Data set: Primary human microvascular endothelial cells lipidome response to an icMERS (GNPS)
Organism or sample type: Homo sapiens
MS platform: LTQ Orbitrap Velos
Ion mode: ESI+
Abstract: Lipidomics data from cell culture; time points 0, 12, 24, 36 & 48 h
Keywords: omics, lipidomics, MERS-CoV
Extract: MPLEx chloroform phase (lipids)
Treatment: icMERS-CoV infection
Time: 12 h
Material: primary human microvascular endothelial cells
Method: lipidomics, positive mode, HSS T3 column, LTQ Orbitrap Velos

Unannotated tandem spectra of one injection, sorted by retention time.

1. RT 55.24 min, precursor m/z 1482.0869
716.590	501
717.670	322
734.688	531
735.761	737
736.729	918
737.697	218
747.532	928
748.660	999
749.720	453
761.779	190
766.697	641
767.708	256
931.972	154
950.020	127

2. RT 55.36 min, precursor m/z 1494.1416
734.637	896
735.631	19
748.629	135
758.686	10
760.619	999
774.699	133
819.719	11
845.676	11
858.640	10
917.671	57
943.676	61
1435.048	60

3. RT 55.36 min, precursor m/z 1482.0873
716.614	332
734.603	748
735.697	995
736.667	595
746.591	556
747.653	999
748.611	879
749.719	178
760.683	202
761.612	210
762.659	189
766.613	307
918.753	91
1423.149	182

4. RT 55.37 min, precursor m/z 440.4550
354.426	13
366.414	100
383.462	20
384.359	87
385.116	10
387.456	14
422.427	999
423.438	52

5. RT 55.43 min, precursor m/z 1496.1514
734.653	594
735.642	884
736.621	458
748.684	82
749.666	140
750.652	80
760.693	584
761.658	999
762.624	546
774.638	76
775.693	130
776.663	84
944.736	59
1437.162	90

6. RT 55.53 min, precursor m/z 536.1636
147.065	157
149.045	427
167.055	44
221.084	134
223.063	99
239.095	36
281.050	999
299.061	618
326.965	135
341.017	146
344.976	141
359.028	96
415.036	490
503.107	30

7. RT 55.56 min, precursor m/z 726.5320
361.303	164
362.348	293
363.341	179
364.331	749
365.314	999
366.299	463
585.602	31
707.684	86
708.643	369

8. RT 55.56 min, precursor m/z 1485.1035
716.742	329
717.772	309
718.692	999
719.714	722
766.663	824
767.623	836
768.665	623
769.665	220
780.643	171
781.865	312
908.847	307
949.840	202
1118.230	403
1125.768	302

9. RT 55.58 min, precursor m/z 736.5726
124.999	28
184.073	999
185.076	248
186.077	103

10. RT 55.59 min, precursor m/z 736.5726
184.088	999
185.056	287
186.061	100

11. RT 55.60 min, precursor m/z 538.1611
147.065	269
149.045	743
151.041	177
221.084	156
281.050	828
282.051	387
283.048	999
299.061	515
300.062	228
301.058	637
343.014	218
346.973	187
416.036	161
417.034	880

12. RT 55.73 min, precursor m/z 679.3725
209.265	14
305.287	169
321.990	348
323.322	827
371.123	19
567.400	18
622.798	24
623.528	212
660.093	22
660.880	44
662.191	999
662.939	13

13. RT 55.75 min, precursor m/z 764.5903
98.985	11
124.999	38
184.073	999
185.077	431
186.077	468
187.081	100
188.082	19

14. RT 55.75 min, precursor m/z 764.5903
184.058	999
185.096	579
186.088	561
187.130	143
382.465	426
383.474	325
498.418	14
578.666	27
579.665	608
609.966	20
623.647	148
637.324	13
721.514	40
722.698	18

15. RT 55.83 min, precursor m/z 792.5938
184.066	237
526.357	21
605.606	22
606.607	44
607.598	168
651.567	999
652.223	13
732.555	22
734.610	27

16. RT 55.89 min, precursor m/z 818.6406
184.099	739
506.380	10
552.493	64
631.759	22
632.681	33
633.681	467
677.599	999
758.769	21
759.620	117
760.679	135

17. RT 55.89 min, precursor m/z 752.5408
361.262	94
362.275	215
363.268	172
364.275	596
365.250	819
366.258	409
387.285	208
388.302	374
389.290	314
390.281	679
391.268	999
392.272	573
611.538	356
734.544	583

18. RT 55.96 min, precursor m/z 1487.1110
692.718	131
718.720	739
733.523	156
768.775	493
769.760	999
782.870	186
783.920	198
794.925	132
795.816	282
884.604	666
910.622	988
1426.070	158
1428.042	127
1451.366	112

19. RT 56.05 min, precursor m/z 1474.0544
364.203	78
390.416	73
609.776	74
706.629	155
714.536	73
724.586	582
742.618	85
750.442	999
768.657	519
782.667	67
885.597	82
951.933	78
972.711	302
1286.451	67

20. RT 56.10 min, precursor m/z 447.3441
99.131	198
141.126	824
149.053	68
167.100	12
287.272	13
289.129	999
289.760	16
307.196	316
335.417	16
429.512	32
431.222	10

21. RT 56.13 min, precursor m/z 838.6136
184.071	454
185.032	110
186.019	42
262.144	23
652.688	23
653.622	999
751.501	13

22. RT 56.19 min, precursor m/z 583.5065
203.155	95
267.233	63
269.224	176
271.236	51
279.259	897
285.325	157
287.328	60
369.422	53
471.385	66
491.585	179
509.574	84
527.385	999
547.611	61
565.556	361

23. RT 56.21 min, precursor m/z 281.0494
113.077	32
149.133	55
150.160	136
151.160	138
205.119	232
206.137	443
207.079	999
221.253	73
235.071	70
237.118	56
245.279	132
263.207	545
264.277	66
267.018	57

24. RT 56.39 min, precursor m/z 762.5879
184.045	999
185.043	279
186.043	108
378.247	33
385.331	15

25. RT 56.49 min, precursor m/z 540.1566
149.045	459
151.041	288
281.051	295
282.051	284
283.048	984
284.049	353
285.045	379
301.058	632
302.059	269
303.055	292
417.034	325
418.033	273
419.031	999
507.103	287

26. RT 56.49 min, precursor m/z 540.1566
281.112	20
282.104	22
283.084	82
284.122	28
285.085	35
301.085	18
303.140	12
506.126	28
507.140	322
521.734	19
523.158	999

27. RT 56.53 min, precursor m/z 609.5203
175.204	134
203.198	150
269.219	216
279.266	851
285.214	245
287.327	199
305.291	866
355.077	246
517.510	231
535.546	180
553.387	542
573.609	147
591.485	999
592.639	257

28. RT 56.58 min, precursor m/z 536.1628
147.065	164
149.044	424
167.055	41
221.084	136
223.063	98
239.094	43
281.050	999
299.061	651
326.965	128
341.017	155
344.975	155
359.027	91
415.036	485
503.106	31

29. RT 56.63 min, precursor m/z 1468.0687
390.324	144
577.590	631
706.796	190
707.741	335
708.849	193
718.746	318
719.792	98
734.637	914
748.849	164
750.692	999
760.720	143
761.717	259
762.754	147
966.932	206

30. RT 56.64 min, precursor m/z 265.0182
248.987	22
265.019	999

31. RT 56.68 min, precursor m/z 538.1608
147.065	216
149.044	610
151.041	156
281.050	848
282.051	392
283.047	980
299.061	485
300.061	241
301.058	631
343.015	213
415.035	168
416.036	186
417.034	999
505.105	214

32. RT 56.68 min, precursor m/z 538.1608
281.074	60
282.119	33
283.112	98
299.078	15
300.112	11
301.100	18
504.429	29
505.087	337
519.903	42
521.082	999

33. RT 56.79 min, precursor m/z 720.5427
184.069	159
185.071	23
577.630	99
578.732	203
579.597	999
580.276	36

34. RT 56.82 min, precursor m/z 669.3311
277.240	101
295.308	766
340.127	277
650.378	45
651.514	180
652.342	999

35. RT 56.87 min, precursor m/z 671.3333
195.235	14
255.136	12
296.360	100
297.340	172
312.312	11
340.069	85
341.025	46
342.105	114
540.788	11
652.281	52
653.357	102
654.347	999

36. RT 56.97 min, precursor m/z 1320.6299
612.751	229
629.091	240
629.797	473
630.817	496
768.929	170
810.796	999
811.790	828
953.819	211
955.099	337
956.008	689
1116.068	208
1116.981	612
1118.027	973
1304.301	162

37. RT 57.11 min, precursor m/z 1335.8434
309.268	552
525.732	312
708.053	232
786.803	307
787.675	332
796.732	563
797.750	404
810.711	500
973.803	243
1102.568	225
1115.850	999
1133.718	411
1156.949	310
1318.911	692

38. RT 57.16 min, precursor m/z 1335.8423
628.492	447
786.730	325
795.172	377
796.578	749
797.503	260
798.718	338
810.756	197
812.676	999
952.734	328
969.845	355
970.896	443
1114.883	773
1132.897	552
1317.858	765

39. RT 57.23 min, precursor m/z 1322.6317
590.835	103
611.851	81
625.041	53
630.790	58
768.748	76
769.785	158
771.833	124
784.552	50
796.743	101
811.755	141
812.900	999
813.764	551
1119.926	101
1287.189	85

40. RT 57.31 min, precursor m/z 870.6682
184.095	148
311.382	20
683.789	26
684.866	113
685.734	999
686.443	34
729.757	110
758.802	20
772.810	13
810.742	15
811.732	56
812.823	345
852.848	57
853.842	17

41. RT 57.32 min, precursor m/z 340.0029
91.008	11
104.016	19
105.024	9
121.019	18
124.022	12
130.991	136
168.988	10
196.983	49
216.989	11
218.985	36
230.021	10
263.011	14
276.042	221
340.004	999

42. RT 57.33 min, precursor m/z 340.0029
104.120	161
124.108	52
131.053	59
197.053	121
206.145	47
219.072	199
262.999	257
276.147	999
283.291	83
304.346	93
305.256	92
321.395	50
322.376	172
323.396	89

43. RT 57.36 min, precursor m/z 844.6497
95.085	36
109.101	18
121.101	37
125.000	29
184.073	999
281.247	761
283.260	43
309.278	818
315.848	18
321.312	19
643.947	19
656.625	21
659.594	194
703.564	38

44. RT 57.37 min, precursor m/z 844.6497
184.066	32
281.263	117
307.276	13
309.295	156
657.695	25
658.930	50
659.719	999
703.656	190
785.685	32
786.720	102
826.761	17

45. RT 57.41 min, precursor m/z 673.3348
295.292	129
296.331	248
297.247	315
342.056	110
343.077	89
344.108	31
556.772	39
617.488	64
637.756	57
638.747	37
654.165	51
654.973	185
655.702	520
656.475	999

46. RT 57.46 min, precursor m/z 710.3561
266.304	336
267.333	557
297.261	482
563.713	356
564.539	137
569.886	167
586.704	138
652.640	233
653.611	886
654.706	999
667.739	205
691.943	578
692.726	770
693.609	506

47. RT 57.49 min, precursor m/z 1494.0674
718.677	68
719.810	142
720.715	999
733.868	21
734.715	142
760.689	22
774.702	815
775.738	102
776.802	48
788.720	169
789.702	23
903.829	39
957.788	127
1435.395	60

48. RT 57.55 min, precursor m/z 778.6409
91.054	16
95.085	26
97.101	20
105.069	17
124.999	54
184.073	999
185.076	410
186.077	460
187.081	89
292.300	23
387.287	41
388.292	73
389.297	56
391.280	20

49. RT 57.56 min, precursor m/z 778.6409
184.052	79
185.065	39
186.050	41
364.261	44
365.276	44
387.305	79
388.282	140
389.382	123
390.288	363
391.293	448
392.281	291
421.399	52
637.584	999
760.595	205

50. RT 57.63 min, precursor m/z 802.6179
184.081	999
185.058	198
186.064	70
390.269	109
413.345	38
416.357	28
442.289	30
784.773	45

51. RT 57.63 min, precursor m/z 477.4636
95.085	451
97.101	377
109.101	710
111.116	406
123.117	716
137.132	847
151.148	463
165.127	265
165.163	366
179.179	349
183.138	722
249.221	232
459.455	671
477.461	999

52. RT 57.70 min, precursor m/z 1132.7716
262.216	29
309.324	60
610.722	35
628.630	626
646.661	128
720.792	90
721.718	89
790.699	59
807.925	29
808.763	50
952.818	157
970.705	180
1114.874	999
1115.937	25

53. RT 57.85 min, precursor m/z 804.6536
95.085	22
109.101	12
123.115	11
125.000	34
164.007	26
184.073	999
185.076	325
186.077	269
187.081	53
619.564	28
641.542	18
663.520	40
745.505	15
779.896	11

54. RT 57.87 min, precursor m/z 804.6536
184.052	108
186.160	42
390.291	58
391.308	58
443.439	51
444.461	57
605.629	77
619.612	999
663.683	504
745.627	114
746.775	184
761.590	34
786.748	100
787.819	45

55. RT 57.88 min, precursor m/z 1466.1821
720.690	921
721.674	35
722.701	17
734.700	137
744.777	14
746.711	999
747.757	18
760.765	139
805.841	11
831.862	12
903.747	85
929.153	11
929.859	76
1407.405	51

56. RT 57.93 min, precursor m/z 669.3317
151.166	10
277.261	88
295.281	656
340.021	289
482.577	11
613.546	87
649.554	13
650.772	95
652.252	999
652.933	19

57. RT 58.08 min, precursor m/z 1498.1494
604.715	271
721.966	289
722.853	310
724.792	242
736.881	285
744.598	232
747.837	310
748.751	999
749.774	753
750.739	441
751.630	337
752.718	304
776.829	335
777.926	238

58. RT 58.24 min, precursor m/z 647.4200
423.171	42
479.233	327
535.290	599
535.357	127
591.357	999
591.448	20
647.420	853

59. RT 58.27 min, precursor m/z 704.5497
184.073	786
227.200	879
255.231	230
283.263	273
311.294	808
313.273	458
314.276	702
315.279	374
339.288	622
340.292	999
341.295	679
365.263	169
391.279	115
563.540	210

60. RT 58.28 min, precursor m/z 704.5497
227.248	78
311.353	127
314.343	103
339.352	123
340.342	186
341.329	130
364.342	544
365.324	774
366.312	423
390.333	350
391.326	563
392.304	398
563.599	999
686.640	427

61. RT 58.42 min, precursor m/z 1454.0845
93.068	31
124.999	54
171.016	33
184.073	999
285.726	31
313.273	116
339.289	135
364.260	37
389.303	202
390.276	45
539.194	32
827.668	30
953.936	33
1446.124	45

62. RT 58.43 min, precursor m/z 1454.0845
364.250	152
389.346	101
390.305	108
392.296	52
561.604	61
611.591	98
702.576	332
734.690	58
752.559	999
924.914	82
950.828	40
952.911	39
974.864	95
1000.880	56

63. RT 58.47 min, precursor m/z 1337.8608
630.573	321
770.738	309
771.926	138
772.785	838
786.570	92
800.723	117
954.727	188
972.792	167
1083.081	109
1116.946	510
1134.943	361
1176.051	167
1291.521	92
1319.870	999

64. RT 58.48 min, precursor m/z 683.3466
291.275	114
309.329	632
310.003	18
340.011	226
537.665	28
552.728	25
559.611	21
620.746	17
625.757	16
626.743	17
627.587	152
663.849	17
664.993	99
666.259	999

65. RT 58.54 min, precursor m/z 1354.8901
566.675	232
567.664	81
746.617	41
747.576	116
770.685	152
771.587	52
773.561	47
785.692	54
786.616	206
787.582	225
788.746	999
789.662	635
790.738	44
1148.999	34

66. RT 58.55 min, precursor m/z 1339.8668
568.621	63
632.641	29
649.741	25
772.650	999
773.681	151
774.681	74
788.714	245
800.791	29
801.769	23
973.642	60
1119.001	65
1136.932	44
1294.300	26
1321.969	78

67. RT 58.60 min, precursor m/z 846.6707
184.041	439
255.311	15
564.141	22
605.647	17
659.669	23
660.639	67
661.649	720
705.654	999
786.675	27
787.592	132
788.765	175
811.902	20
828.727	47
829.758	40

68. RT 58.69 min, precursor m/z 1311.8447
566.636	102
744.607	41
746.650	999
747.528	46
762.726	47
771.824	32
772.709	204
788.703	480
872.686	32
928.855	42
1090.825	38
1108.266	33
1108.925	29
1294.030	85

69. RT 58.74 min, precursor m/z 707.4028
167.202	12
184.112	81
251.274	11
322.043	353
349.959	17
351.357	999
564.683	29
565.533	27
566.697	90
651.618	20
688.123	35
689.004	49
690.340	733

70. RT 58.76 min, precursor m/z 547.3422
205.016	83
221.011	71
223.027	40
273.079	594
289.074	520
291.089	545
307.084	289
341.141	987
357.136	999
359.152	520
373.131	215
375.147	238
391.141	42
547.344	460

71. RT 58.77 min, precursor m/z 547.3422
273.117	41
289.181	16
341.168	999
342.154	39
357.189	262
358.158	13
359.210	75
373.160	20
409.201	116
425.220	16
427.152	19
491.517	12
529.598	37
530.591	10

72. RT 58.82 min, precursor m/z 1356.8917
566.654	15
567.689	27
568.666	91
569.688	39
772.734	39
773.833	29
788.693	999
789.708	781
790.697	193
791.677	46

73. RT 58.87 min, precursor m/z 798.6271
184.081	999
185.052	158
186.047	32
655.682	15
656.635	30
657.600	185

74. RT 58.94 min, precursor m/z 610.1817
147.065	49
149.044	134
221.084	303
239.094	85
266.998	117
281.050	202
285.009	193
299.061	130
326.965	27
344.976	36
355.069	999
400.984	154
415.036	102
418.994	43

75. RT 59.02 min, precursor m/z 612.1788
149.044	249
221.084	371
223.080	153
266.998	147
268.995	117
281.050	205
283.048	177
285.009	251
287.006	197
299.061	132
355.069	649
356.070	421
357.067	999
402.981	206

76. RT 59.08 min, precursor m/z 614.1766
149.044	225
221.084	286
222.084	139
223.080	294
268.996	125
283.048	235
287.006	242
301.058	126
355.069	165
356.069	242
357.067	999
358.067	472
359.064	594
404.979	152

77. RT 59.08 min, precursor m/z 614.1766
221.168	38
223.126	50
269.187	26
283.061	62
355.147	194
356.142	272
357.134	999
358.104	470
359.106	679
373.125	54
375.119	42
581.159	130
596.609	38
597.395	84

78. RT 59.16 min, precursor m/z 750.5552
184.076	342
185.150	82
361.429	232
364.320	814
387.319	384
390.382	690
606.597	245
607.661	557
608.730	507
609.652	999
663.591	520
707.695	537
732.575	331
733.909	79

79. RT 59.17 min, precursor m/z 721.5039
184.069	952
185.143	165
186.170	53
579.600	123
580.654	411
581.580	999
582.507	16
607.605	16
634.790	18
663.497	451
664.432	25
665.543	11
704.935	29
705.623	36

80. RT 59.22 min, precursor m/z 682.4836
311.335	63
393.128	60
411.466	104
441.262	57
535.578	87
549.551	137
581.704	66
626.436	238
636.902	52
646.848	51
647.701	84
663.844	90
664.795	393
665.606	999

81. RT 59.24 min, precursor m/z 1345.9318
638.626	404
640.677	48
656.699	725
760.692	50
761.994	35
762.775	82
789.807	81
790.815	57
818.853	157
859.812	94
980.824	590
1142.844	999
1184.008	74
1328.879	70

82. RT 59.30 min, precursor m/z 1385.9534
173.826	964
208.120	816
232.936	791
262.058	686
328.120	722
495.238	921
520.382	713
551.312	855
564.584	744
607.378	999
962.091	887
1020.733	824
1081.580	690
1278.876	724

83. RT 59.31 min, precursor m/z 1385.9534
522.538	49
650.702	36
685.402	62
788.646	134
815.713	59
969.783	132
1020.890	999
1021.868	618
1183.004	500
1183.994	337
1247.305	35
1349.881	85
1355.395	182
1368.112	234

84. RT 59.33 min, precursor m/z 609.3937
221.062	40
267.074	21
281.043	42
355.062	971
355.675	36
371.076	50
496.272	39
497.271	65
551.498	30
552.447	277
553.357	999
577.078	53
591.584	37
593.077	32

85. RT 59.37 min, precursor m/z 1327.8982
439.283	61
440.214	58
495.248	222
496.251	267
497.249	103
551.348	159
552.295	217
553.357	91
607.367	249
608.403	383
609.366	123
663.487	567
664.474	999
665.478	599

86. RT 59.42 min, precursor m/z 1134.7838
612.754	20
630.228	34
630.838	496
648.596	94
792.805	74
810.819	38
954.893	186
971.584	14
972.876	131
1116.927	999

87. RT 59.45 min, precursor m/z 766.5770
184.094	14
361.312	51
364.287	49
378.287	999
378.950	27
389.358	425
390.303	55
392.321	19
403.440	25
404.350	49
406.372	262
418.398	15
625.663	66
748.687	215

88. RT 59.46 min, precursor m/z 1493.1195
605.628	999
606.622	926
746.626	749
747.725	698
1352.216	22

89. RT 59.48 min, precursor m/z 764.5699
184.047	999
185.090	221
186.016	67
283.757	28
378.180	45
404.325	237
491.399	32
579.602	745
584.636	56
602.768	30
623.625	67
663.530	123
665.479	45
746.979	89

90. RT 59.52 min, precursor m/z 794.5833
91.053	12
95.085	16
120.966	11
132.138	542
164.008	52
184.073	999
185.077	16
264.267	21
391.313	13
631.561	32
653.546	311
656.726	15
751.516	17
794.577	23

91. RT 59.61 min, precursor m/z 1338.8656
283.219	124
330.192	287
631.958	203
661.415	254
758.846	368
767.523	183
970.767	999
1100.864	316
1117.698	329
1136.110	204
1176.909	238
1206.251	106
1293.338	167
1320.984	205
